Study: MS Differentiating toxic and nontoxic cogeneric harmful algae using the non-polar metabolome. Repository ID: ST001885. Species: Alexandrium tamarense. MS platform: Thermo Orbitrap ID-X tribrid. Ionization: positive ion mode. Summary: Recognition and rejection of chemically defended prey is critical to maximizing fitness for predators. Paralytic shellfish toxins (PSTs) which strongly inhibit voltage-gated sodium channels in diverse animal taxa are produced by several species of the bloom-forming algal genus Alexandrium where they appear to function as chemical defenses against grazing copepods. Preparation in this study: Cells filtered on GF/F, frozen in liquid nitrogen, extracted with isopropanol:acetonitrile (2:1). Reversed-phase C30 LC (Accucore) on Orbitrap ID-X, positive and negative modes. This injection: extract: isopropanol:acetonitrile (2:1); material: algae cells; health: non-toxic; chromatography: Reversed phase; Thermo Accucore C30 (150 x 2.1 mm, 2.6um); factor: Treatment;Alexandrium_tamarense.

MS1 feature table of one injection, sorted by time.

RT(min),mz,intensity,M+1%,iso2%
1.97,433.274,3.3e5,27,-
1.98,325.358,8.5e5,22,-
1.98,402.300,6.4e5,-,-
1.98,357.242,5.9e5,-,-
1.98,790.589,3.7e5,35,-
1.98,719.470,3.1e5,-,-
1.98,837.440,2.9e5,51,-
1.99,590.390,7.8e5,43,-
1.99,746.563,5.3e5,-,-
2.00,840.478,2.3e6,48,14
2.00,580.343,4.9e5,-,-
2.00,350.290,3.5e5,-,-
2.00,952.678,2.8e5,-,-
2.00,1120.729,2.6e5,-,-
2.01,1001.722,1.9e6,42,-
2.01,908.652,4.4e5,-,-
2.01,493.476,3.7e5,-,-
2.01,487.301,3.5e5,-,-
2.01,886.568,3.3e5,-,-
2.01,534.381,3.1e5,-,-
2.01,1142.711,2.8e5,88,-
2.02,652.442,5.7e5,31,-
2.02,864.626,4.9e5,-,-
2.03,574.395,1.5e6,33,-
2.03,614.484,1.3e6,35,-
2.03,1279.247,1.2e6,85,-
2.03,820.599,1.2e6,29,-
2.03,517.310,1.1e6,30,-
2.03,658.510,1.0e6,46,-
2.03,728.425,9.6e5,27,-
2.03,712.463,6.9e5,49,-
2.03,595.342,6.1e5,57,-
2.03,173.449,6.0e5,-,-
2.03,702.536,6.0e5,51,-
2.03,739.441,4.9e5,-,-
2.03,648.468,4.7e5,45,-
2.03,497.269,3.2e5,-,-
2.03,355.190,2.9e5,-,-
2.04,630.379,1.8e6,47,-
2.04,570.358,1.4e6,45,-
2.04,776.573,1.2e6,35,-
2.04,371.101,1.1e6,26,-
2.04,966.045,6.8e5,125,-
2.04,977.583,5.9e5,132,-
2.04,377.236,5.6e5,-,-
2.04,571.342,5.2e5,57,-
2.04,507.326,4.4e5,-,-
2.04,662.405,4.0e5,80,-
2.04,1080.798,3.7e5,81,-
2.04,480.157,1.6e6,21,24
2.04,445.120,8.2e5,28,-
2.04,223.064,8.0e5,-,-
2.04,464.130,7.2e5,16,-
2.04,752.473,7.1e5,60,-
2.04,602.427,6.1e5,-,-
2.04,297.082,5.4e5,-,-
2.04,181.122,5.1e5,-,-
2.04,1283.701,5.0e5,-,-
2.04,852.478,4.6e5,-,-
2.04,341.248,4.4e5,28,-
2.04,524.416,3.8e5,-,-
2.04,630.421,3.1e5,-,-
2.04,361.222,2.8e5,-,-
2.04,760.500,2.7e5,-,-
2.05,688.521,2.3e6,37,-
2.05,570.458,2.1e6,29,-
2.05,482.405,2.0e6,23,-
2.05,526.431,1.9e6,32,-
2.05,438.379,1.8e6,24,-
2.05,732.547,1.6e6,43,-
2.05,655.204,9.4e5,46,-
2.05,604.406,8.7e5,45,-
2.05,508.188,8.1e5,-,-
2.05,1306.777,7.5e5,102,42
2.05,656.437,7.1e5,37,-
2.05,501.340,6.2e5,-,-
2.05,645.256,5.5e5,47,-
2.05,524.343,3.7e5,-,-
2.06,644.495,2.6e6,33,-
2.06,766.489,4.7e5,46,-
2.07,588.411,1.5e6,32,-
2.07,615.405,1.2e6,40,14
2.07,480.390,9.5e5,35,-
2.07,617.384,4.4e5,-,-
2.07,378.358,4.0e5,-,-
2.07,309.242,3.6e5,-,-
2.07,530.348,3.2e5,-,-
2.07,422.384,2.8e5,-,-
2.07,720.473,2.6e5,-,-
2.08,391.263,2.5e6,29,-
2.08,516.389,1.3e6,-,-
2.08,457.314,8.8e5,21,-
2.08,607.183,7.3e5,35,-
2.08,656.235,5.7e5,-,-
2.08,751.403,4.8e5,30,-
2.08,562.402,4.5e5,-,-
2.08,670.452,3.7e5,44,-
2.08,522.436,3.6e5,-,-
2.08,578.437,2.8e5,54,-
2.09,472.363,1.4e6,36,-
2.09,394.353,7.9e5,-,-
2.09,520.355,6.2e5,36,-
2.09,675.401,5.3e5,-,-
2.09,373.253,4.7e5,-,-
2.09,377.326,3.8e5,-,-
2.09,319.334,3.3e5,66,-
2.09,1138.840,2.9e5,81,-
2.09,611.214,2.7e5,-,-
2.10,671.272,8.8e5,56,-
2.10,436.363,6.3e5,36,-
2.10,333.300,4.1e5,-,-
2.10,587.321,4.1e5,48,89
2.10,692.416,3.7e5,36,-
2.10,800.604,3.6e5,-,-
2.10,758.505,3.0e5,-,-
2.10,540.330,2.9e5,-,-
2.10,623.177,2.6e5,-,-
2.11,701.246,2.5e6,54,15
2.11,641.188,2.5e6,46,15
2.11,626.426,1.5e6,38,-
2.11,413.287,8.0e5,26,-
2.11,663.170,5.3e5,47,-
2.11,517.371,4.4e5,-,-
2.11,682.215,4.1e5,37,-
2.11,433.274,4.0e5,-,-
2.11,725.240,3.8e5,-,-
2.11,532.384,3.8e5,-,-
2.11,600.411,2.9e5,37,-
2.11,745.500,2.9e5,-,-
2.11,372.395,2.7e5,-,-
2.12,635.467,2.1e6,31,-
2.12,760.536,1.4e6,49,-
2.12,653.477,1.2e6,35,-
2.12,473.345,8.7e5,30,-
2.12,630.511,8.0e5,-,-
2.12,1219.783,7.8e5,71,25
2.12,648.522,7.0e5,33,-
2.12,658.542,6.3e5,-,-
2.12,634.470,6.0e5,-,-
2.12,640.180,5.8e5,-,-
2.12,496.421,4.8e5,41,-
2.12,676.553,4.6e5,-,-
2.12,702.479,4.6e5,-,-
2.12,616.442,4.3e5,-,-
2.12,350.327,3.8e5,-,-
2.12,540.447,3.4e5,-,-
2.12,920.588,3.1e5,-,-
2.12,752.494,3.1e5,60,-
2.12,399.308,2.9e5,-,-
2.12,659.199,2.9e5,-,-
2.13,735.498,1.6e6,46,-
2.13,429.319,1.4e6,-,-
2.13,774.515,1.2e6,44,-
2.13,730.543,9.4e5,39,-
2.13,701.282,8.4e5,49,-
2.13,452.395,6.6e5,19,-
2.13,399.377,6.2e5,-,-
2.13,407.337,5.7e5,-,-
2.13,758.574,5.1e5,-,-
2.13,1241.764,4.9e5,66,-
2.13,641.225,4.9e5,-,-
2.13,900.583,3.4e5,80,-
2.13,886.567,3.1e5,52,-
2.13,415.263,2.7e5,-,-
2.14,618.380,1.7e6,36,-
2.14,576.332,1.1e6,37,-
2.14,364.306,1.0e6,-,-
2.14,408.368,9.6e5,-,-
2.14,385.292,9.2e5,-,-
2.14,531.274,8.5e5,33,-
2.14,386.378,7.8e5,30,-
2.14,632.395,6.7e5,49,-
2.14,336.326,3.4e5,-,-
2.14,227.201,3.4e5,-,-
2.14,822.448,3.3e5,-,-
2.14,748.553,3.2e5,-,-
2.14,376.319,3.1e5,-,-
2.14,392.337,2.8e5,-,-
2.14,966.694,2.8e5,-,-
2.15,380.337,2.1e6,-,-
2.15,835.529,1.8e6,45,-
2.15,363.311,1.6e6,-,-
2.15,524.794,1.1e6,47,-
2.15,548.301,1.0e6,39,-
2.15,523.795,9.9e5,71,-
2.15,473.779,9.0e5,44,-
2.15,878.641,5.9e5,37,-
2.15,364.342,4.9e5,-,-
2.15,696.468,4.7e5,39,-
2.15,596.416,4.6e5,-,-
2.15,854.542,4.4e5,-,-
2.15,675.267,4.1e5,40,-
2.15,664.361,3.8e5,-,-
2.15,922.667,3.6e5,71,-
2.15,834.534,3.0e5,-,-
2.15,696.447,2.9e5,57,-
2.15,870.573,2.3e6,54,21
2.15,319.284,1.5e6,19,-
2.15,1055.622,1.3e6,55,20
2.15,474.778,9.3e5,49,-
